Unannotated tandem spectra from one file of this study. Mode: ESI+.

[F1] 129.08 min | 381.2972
# m/z  I
64.978  15.4
106.964  32.1
148.078  5.1
151.037  20.6
159.115  6.5
205.121  22.5
215.867  4.5
222.062  12.9
224.959  27.1
233.087  11.6
289.998  14.1
333.055  28.0
333.110  1.1
365.196  5.1
381.298  100.0

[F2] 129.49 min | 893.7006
# m/z  I
437.176  0.8
440.808  0.5
566.868  1.0
796.102  0.6
890.772  0.5
893.699  100.0

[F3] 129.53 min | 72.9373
# m/z  I
44.014  12.0
44.049  24.5
45.033  62.4
45.204  3.7
46.066  5.6
55.934  58.6
57.055  4.4
69.937  10.2
72.936  100.0

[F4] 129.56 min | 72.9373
# m/z  I
41.026  18.7
41.039  13.0
43.018  15.7
43.094  2.0
44.050  34.4
45.034  13.1
45.239  1.1
45.302  3.4
55.935  31.7
56.158  1.9
56.270  2.2
72.937  100.0

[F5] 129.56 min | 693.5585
# m/z  I
46.065  2.5
79.056  2.5
99.113  1.3
325.210  11.5
336.923  1.4
352.898  1.2
353.917  1.7
421.213  1.4
509.015  2.8
509.065  0.5
527.424  0.7
612.057  0.7
616.009  1.6
625.030  0.9
626.156  1.2
633.103  0.7
659.351  0.5
693.556  100.0

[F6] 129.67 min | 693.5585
# m/z  I
59.050  1.7
123.115  2.3
175.146  1.5
200.946  0.6
216.922  1.1
264.928  0.9
323.190  2.4
325.212  11.1
325.368  0.8
326.210  0.6
422.924  0.6
482.266  1.3
556.983  0.8
557.857  0.8
595.879  1.1
600.107  1.4
602.612  1.4
644.569  1.0
662.489  1.5
663.443  0.6
664.093  0.7
693.556  100.0

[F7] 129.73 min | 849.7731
# m/z  I
69.067  4.9
81.070  8.8
90.977  13.3
109.100  4.9
186.222  24.0
187.221  4.5
211.204  4.3
226.955  6.9
265.251  11.1
442.875  4.8
512.243  2.7
528.938  2.6
540.006  4.5
549.487  80.2
550.325  4.0
550.491  100.0
551.502  11.4
575.496  31.4
576.503  70.7
577.345  4.0
577.513  53.5
577.866  5.5
578.387  2.8
578.521  44.4
579.524  10.4
598.479  2.7
603.533  2.7
604.536  17.1
646.053  4.0
683.901  3.8
781.563  5.9
782.565  4.5
832.745  5.4
849.773  77.6

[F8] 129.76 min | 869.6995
# m/z  I
90.977  3.4
454.275  0.9
469.882  1.7
510.856  1.4
550.837  1.7
597.493  0.7
598.802  2.3
598.872  1.5
663.816  1.0
734.100  2.2
802.521  1.6
845.508  3.5
864.591  1.0
869.699  100.0

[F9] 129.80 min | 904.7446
# m/z  I
74.097  12.9
226.952  2.7
473.279  0.5
602.517  2.1
604.535  1.0
622.490  2.9
624.497  0.7
633.843  3.3
646.328  0.5
768.864  0.9
837.827  1.4
904.746  100.0

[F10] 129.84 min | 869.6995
# m/z  I
64.976  2.2
226.951  1.4
294.931  5.6
404.906  0.6
462.709  0.8
535.191  0.6
575.507  2.3
597.759  1.4
753.209  1.5
782.312  0.6
786.205  1.7
806.133  2.3
867.784  3.5
869.699  100.0

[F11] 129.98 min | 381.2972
# m/z  I
75.055  56.2
75.081  1.7
90.977  36.0
126.051  30.6
146.909  35.8
205.863  5.6
246.898  35.6
321.030  16.1
323.246  16.8
335.231  38.4
335.285  2.5
336.915  11.1
349.236  13.9
381.298  100.0

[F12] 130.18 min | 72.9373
# m/z  I
42.033  4.5
44.050  100.0
44.691  5.8
45.035  55.4
55.935  70.3
56.050  17.1
57.055  2.5
72.937  84.0

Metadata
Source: Homo sapiens
Instrument: 6545 Q-TOF LC/MS
Study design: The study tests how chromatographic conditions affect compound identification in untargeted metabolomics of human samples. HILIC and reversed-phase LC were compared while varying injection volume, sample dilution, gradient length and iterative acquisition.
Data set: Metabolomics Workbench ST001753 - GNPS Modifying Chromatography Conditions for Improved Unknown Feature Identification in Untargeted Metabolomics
